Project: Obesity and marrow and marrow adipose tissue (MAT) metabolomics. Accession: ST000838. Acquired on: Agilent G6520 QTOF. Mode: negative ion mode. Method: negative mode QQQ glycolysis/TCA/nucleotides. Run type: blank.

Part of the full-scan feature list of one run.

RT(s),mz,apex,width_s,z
1975,130.993,3.9e2,12,-
1975,472.244,3.9e2,8,-
1975,331.099,3.6e2,6,-
1976,136.892,5.4e2,59,-
1976,111.002,4.2e2,18,-
1977,470.258,5.6e2,50,-
1977,337.897,4.2e2,9,-
1978,227.202,6.7e2,40,-
1978,198.956,5.7e2,27,-
1978,230.986,4.9e2,8,-
1978,515.281,4.2e2,23,-
1979,330.985,3.3e2,8,-
1980,314.906,4.5e2,13,-
1981,396.867,7.9e2,24,-
1981,621.321,3.3e2,11,-
1982,380.978,7.2e2,10,-
1982,270.898,5.7e2,9,-
1983,269.250,4.5e2,17,-
1984,274.053,5.4e2,13,-
1984,388.132,4.7e2,6,-
1984,356.994,3.6e2,10,-
1985,421.227,6.7e2,25,-
1985,330.926,5.7e2,10,-
1985,529.290,5.5e2,11,-
1986,270.903,6.7e2,25,-
1986,352.857,5.4e2,42,-
1986,119.034,5.3e2,9,-
1986,164.836,4.6e2,7,-
1986,130.993,4.3e2,7,-
1986,337.901,3.8e2,7,-
1988,259.927,3.4e2,10,-
1988,326.025,3.4e2,14,-
1989,230.988,5.6e2,5,-
1991,329.096,5.5e2,11,-
1991,174.959,4.0e2,9,-
1991,241.220,3.8e2,11,-
1992,198.954,4.2e2,6,-
1993,272.886,7.3e2,42,-
1993,293.892,5.3e2,40,-
1993,119.029,4.8e2,4,-
